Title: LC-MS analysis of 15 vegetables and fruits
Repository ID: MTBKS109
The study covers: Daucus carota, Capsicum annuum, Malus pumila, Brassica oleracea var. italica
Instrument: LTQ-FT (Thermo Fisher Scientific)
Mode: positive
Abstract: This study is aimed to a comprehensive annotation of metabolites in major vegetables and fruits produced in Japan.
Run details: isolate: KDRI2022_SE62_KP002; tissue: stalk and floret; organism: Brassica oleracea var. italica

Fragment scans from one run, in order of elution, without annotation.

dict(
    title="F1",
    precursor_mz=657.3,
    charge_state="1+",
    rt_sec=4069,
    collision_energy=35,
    msms=[(511.3, 100), (275.2, 68), (495.3, 63), (493.4, 46), (291.1, 46), (204.1, 37), (640.5, 18), (220.2, 18), (437.3, 16), (639.6, 14), (203.1, 12), (219.2, 11), (638.9, 10), (454.3, 8), (512.2, 6), (438.2, 6), (477.3, 6), (421.3, 4), (625.6, 4), (621.3, 4), (525.2, 4), (267.1, 4), (494.3, 4), (559.4, 4), (413.3, 3)]
)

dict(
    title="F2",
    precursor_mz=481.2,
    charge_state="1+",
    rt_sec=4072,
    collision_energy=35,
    msms=[(463.3, 100), (462.5, 79), (449.1, 68), (431.1, 37), (351.2, 33), (432.5, 29), (423.1, 25), (383.3, 23), (457.7, 21), (420.4, 20), (434.5, 19), (393.2, 17), (471.8, 16), (248.9, 15), (287.3, 15), (368.1, 14), (428.4, 14), (344.3, 13), (437.1, 12), (450.8, 12), (305.1, 11), (376.7, 11), (407.2, 11), (369.3, 10), (163.2, 10), (453.2, 10), (352.2, 10), (320.1, 9)]
)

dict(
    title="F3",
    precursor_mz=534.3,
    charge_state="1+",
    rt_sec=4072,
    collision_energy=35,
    msms=[(184.0, 100), (498.3, 20), (516.4, 11), (282.1, 4)]
)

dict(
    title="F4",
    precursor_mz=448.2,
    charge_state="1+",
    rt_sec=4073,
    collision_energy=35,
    msms=[(430.2, 100), (307.2, 96), (387.1, 9), (399.0, 5), (233.2, 4)]
)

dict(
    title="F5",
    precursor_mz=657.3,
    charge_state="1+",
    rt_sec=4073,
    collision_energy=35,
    msms=[(511.3, 100), (275.2, 62), (493.3, 57), (495.4, 51), (291.2, 34), (204.1, 28), (639.5, 17), (219.1, 16), (640.5, 14), (220.1, 14), (437.2, 8), (203.1, 5), (454.2, 4), (512.4, 4)]
)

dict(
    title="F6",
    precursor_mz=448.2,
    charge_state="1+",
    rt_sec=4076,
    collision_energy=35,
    msms=[(430.2, 100), (307.2, 61), (387.2, 5), (233.2, 4)]
)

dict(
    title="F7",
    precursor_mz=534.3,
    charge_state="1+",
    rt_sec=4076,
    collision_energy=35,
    msms=[(184.0, 100), (498.4, 19), (516.3, 13), (282.1, 3)]
)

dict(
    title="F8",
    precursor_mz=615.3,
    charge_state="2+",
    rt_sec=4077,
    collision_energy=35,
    msms=[(597.4, 100), (596.8, 19), (517.3, 18), (571.4, 12), (485.3, 11), (555.4, 8), (557.3, 6), (579.4, 6), (492.4, 5), (584.4, 5), (598.3, 4), (573.6, 3), (291.1, 3), (543.2, 3), (583.3, 3), (595.3, 3)]
)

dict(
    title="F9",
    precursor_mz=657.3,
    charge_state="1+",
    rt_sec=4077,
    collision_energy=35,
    msms=[(511.3, 100), (275.2, 74), (493.3, 62), (495.4, 60), (291.1, 38), (639.4, 33), (220.1, 28), (204.0, 25), (640.4, 18), (203.3, 12), (454.3, 11), (437.2, 11), (219.1, 9), (494.5, 6), (559.4, 6), (421.5, 5), (438.4, 4), (477.1, 4), (626.0, 4), (575.8, 4), (449.9, 3), (567.0, 3)]
)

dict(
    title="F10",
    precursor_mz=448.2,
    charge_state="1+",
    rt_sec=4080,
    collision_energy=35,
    msms=[(430.2, 100), (307.3, 71), (387.2, 8), (233.2, 5)]
)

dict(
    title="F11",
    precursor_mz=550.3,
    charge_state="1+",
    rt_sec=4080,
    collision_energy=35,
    msms=[(532.1, 100), (391.3, 8)]
)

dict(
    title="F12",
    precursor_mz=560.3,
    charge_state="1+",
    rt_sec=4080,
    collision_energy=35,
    msms=[(542.3, 100), (524.3, 61), (541.2, 19), (523.2, 11), (506.2, 10), (505.3, 5), (479.8, 4), (551.4, 4)]
)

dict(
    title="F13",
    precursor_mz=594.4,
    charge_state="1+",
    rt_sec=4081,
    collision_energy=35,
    msms=[(576.4, 100), (577.3, 77), (559.1, 25), (558.3, 18), (575.4, 16), (548.3, 16), (398.1, 12), (306.4, 9), (585.9, 9), (310.6, 9), (266.2, 7), (447.4, 7), (184.2, 7), (499.9, 7), (208.7, 7), (209.9, 6), (569.9, 6), (564.5, 6), (561.7, 6), (541.2, 5), (554.1, 5), (540.3, 5), (353.2, 5), (579.2, 5), (531.2, 5), (279.3, 5), (382.6, 4), (535.0, 4)]
)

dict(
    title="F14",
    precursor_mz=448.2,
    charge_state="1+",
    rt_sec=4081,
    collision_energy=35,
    msms=[(431.2, 100), (308.3, 59), (307.5, 18), (388.2, 7), (233.8, 6), (351.2, 5), (421.5, 4), (405.3, 3), (413.1, 3), (293.3, 3)]
)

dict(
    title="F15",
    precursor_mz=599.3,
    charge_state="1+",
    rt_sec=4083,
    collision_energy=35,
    msms=[(581.3, 100), (582.4, 16), (555.4, 7)]
)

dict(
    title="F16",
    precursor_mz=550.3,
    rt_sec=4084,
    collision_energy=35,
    msms=[(532.1, 100), (391.2, 4)]
)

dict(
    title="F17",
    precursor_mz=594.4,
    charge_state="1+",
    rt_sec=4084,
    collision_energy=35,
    msms=[(577.1, 100), (576.2, 74), (559.3, 43), (558.4, 27), (541.3, 25), (491.6, 23), (540.0, 16), (489.3, 13), (316.6, 11), (392.3, 10), (265.1, 10), (201.2, 8), (578.0, 8), (533.3, 6), (511.4, 6), (428.0, 6), (223.3, 6), (259.3, 6), (455.5, 5), (528.2, 5), (562.0, 5), (328.3, 5), (367.3, 4), (445.2, 4), (287.3, 4), (502.7, 4), (497.7, 4), (520.3, 4)]
)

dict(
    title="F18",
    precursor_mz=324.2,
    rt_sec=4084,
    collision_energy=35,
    msms=[(268.1, 100), (212.0, 3)]
)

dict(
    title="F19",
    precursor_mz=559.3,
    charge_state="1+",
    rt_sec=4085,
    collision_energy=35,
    msms=[(542.3, 100), (524.3, 71), (541.4, 60), (523.3, 16), (505.2, 10), (506.3, 9), (487.2, 4), (419.5, 3), (408.6, 3)]
)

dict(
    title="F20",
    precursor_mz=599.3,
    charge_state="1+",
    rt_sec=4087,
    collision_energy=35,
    msms=[(581.4, 100), (582.4, 18), (555.3, 8), (513.3, 5)]
)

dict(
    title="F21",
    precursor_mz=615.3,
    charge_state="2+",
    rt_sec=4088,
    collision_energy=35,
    msms=[(597.3, 100), (517.4, 14), (598.3, 10), (555.3, 10), (557.4, 7), (571.3, 6), (573.6, 5), (579.4, 3)]
)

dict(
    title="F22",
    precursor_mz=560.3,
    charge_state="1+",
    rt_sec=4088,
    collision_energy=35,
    msms=[(542.2, 100), (524.4, 58), (541.2, 36), (523.5, 23), (506.4, 14), (505.3, 5)]
)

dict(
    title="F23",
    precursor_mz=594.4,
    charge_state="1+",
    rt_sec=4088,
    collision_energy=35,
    msms=[(577.4, 100), (576.5, 60), (575.7, 41), (559.1, 24), (558.1, 22), (423.4, 14), (513.1, 14), (559.8, 13), (536.2, 9), (319.6, 9), (495.3, 7), (520.4, 7), (496.4, 7), (529.8, 7), (540.4, 6), (523.6, 6), (533.2, 6), (557.2, 6), (501.8, 6), (480.2, 6), (367.5, 6), (382.9, 5), (586.1, 5), (253.1, 5), (216.8, 5), (566.4, 5), (422.6, 5), (503.1, 4)]
)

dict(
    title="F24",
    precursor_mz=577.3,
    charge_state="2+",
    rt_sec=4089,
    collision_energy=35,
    msms=[(523.2, 100), (541.3, 95), (559.4, 76), (558.8, 29), (540.7, 13), (505.5, 12), (549.9, 8), (497.3, 4), (531.4, 4), (805.3, 3), (487.4, 3), (431.3, 3)]
)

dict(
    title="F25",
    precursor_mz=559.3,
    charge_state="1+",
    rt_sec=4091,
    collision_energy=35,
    msms=[(541.2, 100), (523.3, 59), (505.3, 11)]
)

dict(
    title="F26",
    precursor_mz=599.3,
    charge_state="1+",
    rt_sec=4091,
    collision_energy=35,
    msms=[(581.3, 100), (582.5, 16), (555.5, 9), (571.5, 4), (513.4, 3)]
)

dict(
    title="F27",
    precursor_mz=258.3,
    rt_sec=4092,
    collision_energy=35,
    msms=[(240.2, 100)]
)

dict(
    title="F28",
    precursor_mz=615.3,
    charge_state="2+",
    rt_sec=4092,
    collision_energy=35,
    msms=[(597.2, 100), (517.3, 14), (555.4, 12), (537.5, 5), (598.4, 5), (579.2, 5), (557.4, 4), (571.2, 3), (556.5, 3)]
)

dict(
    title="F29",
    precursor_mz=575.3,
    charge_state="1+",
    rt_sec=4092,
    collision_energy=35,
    msms=[(541.3, 100), (523.3, 72), (559.5, 53), (558.8, 29), (505.3, 17), (531.1, 5)]
)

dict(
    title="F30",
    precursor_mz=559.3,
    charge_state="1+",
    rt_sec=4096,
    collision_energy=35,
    msms=[(541.3, 100), (523.4, 72), (540.6, 13), (505.3, 12)]
)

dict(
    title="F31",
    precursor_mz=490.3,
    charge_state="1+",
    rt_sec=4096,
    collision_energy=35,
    msms=[(183.9, 100), (472.3, 51)]
)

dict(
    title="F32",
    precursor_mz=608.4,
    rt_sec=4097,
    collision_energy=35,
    msms=[(577.3, 100), (559.2, 79), (541.2, 38), (523.3, 13), (590.8, 4), (548.4, 3)]
)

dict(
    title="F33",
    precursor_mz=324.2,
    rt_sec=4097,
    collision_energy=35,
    msms=[(268.1, 100), (212.1, 3)]
)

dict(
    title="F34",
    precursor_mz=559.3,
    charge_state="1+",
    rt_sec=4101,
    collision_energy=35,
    msms=[(541.2, 100), (523.3, 61), (505.4, 11)]
)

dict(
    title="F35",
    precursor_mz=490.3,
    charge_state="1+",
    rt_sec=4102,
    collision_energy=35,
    msms=[(184.0, 100), (472.3, 59)]
)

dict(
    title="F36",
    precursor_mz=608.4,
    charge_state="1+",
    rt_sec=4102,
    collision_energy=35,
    msms=[(577.2, 100), (559.1, 90), (541.3, 48), (523.2, 11), (590.2, 7), (505.5, 4)]
)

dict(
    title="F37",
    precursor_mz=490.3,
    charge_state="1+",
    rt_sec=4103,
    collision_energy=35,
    msms=[(183.9, 100), (473.3, 66), (185.1, 31), (472.4, 12)]
)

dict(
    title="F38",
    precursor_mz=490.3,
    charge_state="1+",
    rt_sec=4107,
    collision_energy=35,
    msms=[(184.1, 100), (472.3, 55)]
)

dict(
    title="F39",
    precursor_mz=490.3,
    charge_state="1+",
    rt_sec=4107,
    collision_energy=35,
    msms=[(184.0, 100), (473.2, 66), (185.0, 22)]
)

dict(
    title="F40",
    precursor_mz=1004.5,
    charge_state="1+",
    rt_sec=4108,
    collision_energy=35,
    msms=[(986.3, 100), (842.2, 17), (680.3, 10), (824.3, 6), (308.2, 5), (970.5, 4), (968.2, 3)]
)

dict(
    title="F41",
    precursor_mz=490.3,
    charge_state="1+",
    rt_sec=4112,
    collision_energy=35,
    msms=[(184.0, 100), (473.3, 53), (185.0, 22), (472.4, 14)]
)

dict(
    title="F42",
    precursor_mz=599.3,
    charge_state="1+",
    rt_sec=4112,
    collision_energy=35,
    msms=[(581.4, 100), (582.5, 18), (555.4, 9), (513.4, 5), (571.4, 5), (563.4, 3)]
)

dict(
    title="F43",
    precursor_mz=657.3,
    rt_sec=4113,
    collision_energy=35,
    msms=[(511.3, 100), (275.2, 72), (493.4, 65), (291.1, 60), (495.4, 48), (640.4, 30), (204.1, 25), (220.1, 21), (639.3, 19), (437.2, 13), (219.2, 7), (203.1, 6), (512.4, 6), (477.2, 5), (494.7, 5), (638.7, 5), (421.3, 4), (454.2, 4), (620.8, 4), (611.3, 3), (218.1, 3), (635.4, 3), (292.2, 3)]
)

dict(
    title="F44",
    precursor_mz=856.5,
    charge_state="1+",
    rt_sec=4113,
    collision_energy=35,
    msms=[(838.4, 100), (812.4, 70), (766.3, 55), (531.0, 51), (694.7, 46), (820.3, 45), (613.1, 40), (775.1, 35), (516.1, 28), (615.8, 28), (837.2, 26), (632.6, 25), (597.3, 25), (720.3, 22), (676.4, 21), (355.5, 19), (497.0, 17), (749.9, 16), (758.3, 16), (806.1, 15), (244.3, 15), (511.2, 13), (424.5, 12), (829.0, 10), (291.3, 9), (799.8, 9), (304.8, 8), (695.7, 8)]
)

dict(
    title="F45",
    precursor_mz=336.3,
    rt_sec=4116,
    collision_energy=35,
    msms=[(277.2, 100)]
)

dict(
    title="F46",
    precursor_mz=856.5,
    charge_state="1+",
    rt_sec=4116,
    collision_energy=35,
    msms=[(837.7, 100), (353.2, 50), (497.6, 48), (676.3, 46), (675.4, 42), (838.7, 39), (554.4, 39), (820.4, 30), (847.8, 26), (514.4, 22), (829.1, 19), (694.6, 19), (324.9, 17), (825.5, 16), (697.5, 16), (351.2, 16), (693.5, 15), (433.4, 15), (692.7, 14), (335.4, 13), (791.7, 13), (405.2, 12), (719.1, 12), (809.1, 12), (614.4, 12), (717.4, 11), (495.2, 10), (722.4, 10)]
)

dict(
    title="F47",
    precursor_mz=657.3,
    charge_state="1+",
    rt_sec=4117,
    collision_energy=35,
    msms=[(511.3, 100), (495.4, 68), (275.2, 61), (493.3, 59), (291.1, 39), (639.2, 26), (640.4, 22), (204.1, 18), (220.1, 18), (437.2, 14), (219.0, 13), (203.1, 9), (477.3, 7), (559.5, 7), (421.3, 6), (292.1, 6), (512.4, 6), (454.3, 6), (621.3, 5), (438.3, 3), (521.4, 3)]
)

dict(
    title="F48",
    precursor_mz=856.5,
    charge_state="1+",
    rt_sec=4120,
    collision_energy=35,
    msms=[(838.1, 100), (353.4, 59), (774.0, 39), (837.1, 36), (838.8, 30), (497.3, 28), (547.2, 24), (586.9, 22), (813.4, 22), (835.3, 20), (821.4, 19), (443.3, 18), (660.9, 16), (759.6, 15), (839.9, 15), (683.4, 14), (820.5, 14), (777.6, 14), (439.2, 13), (792.6, 13), (335.0, 12), (606.9, 12), (692.0, 11), (735.3, 11), (748.4, 10), (474.2, 10), (617.3, 9), (676.9, 9)]
)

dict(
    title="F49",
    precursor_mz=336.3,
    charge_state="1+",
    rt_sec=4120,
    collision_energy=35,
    msms=[(277.1, 100)]
)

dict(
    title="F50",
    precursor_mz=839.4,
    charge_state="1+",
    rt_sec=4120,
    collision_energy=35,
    msms=[(820.2, 100), (760.6, 99), (821.1, 96), (743.5, 88), (667.5, 74), (775.4, 68), (674.5, 63), (563.5, 61), (745.5, 60), (676.6, 47), (587.8, 45), (706.3, 44), (598.1, 44), (751.4, 38), (811.3, 35), (715.6, 32), (761.3, 28), (741.5, 27), (719.9, 22), (564.2, 21), (637.1, 21), (582.7, 18), (680.3, 18), (733.3, 18), (750.8, 16), (779.4, 15), (749.4, 14), (514.2, 10)]
)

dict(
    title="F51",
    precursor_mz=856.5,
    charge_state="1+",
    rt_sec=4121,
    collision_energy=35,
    msms=[(839.3, 100), (793.4, 42), (838.4, 38), (821.0, 32), (515.9, 31), (695.3, 30), (811.7, 29), (354.1, 24), (537.3, 21), (262.4, 21), (754.5, 21), (821.8, 19), (696.8, 18), (694.3, 16), (836.3, 13), (816.9, 13), (302.6, 12), (336.4, 11), (624.5, 11), (541.2, 11), (785.0, 11), (814.2, 11), (686.4, 10), (717.3, 10), (671.1, 9), (366.2, 9), (581.5, 8), (767.8, 8)]
)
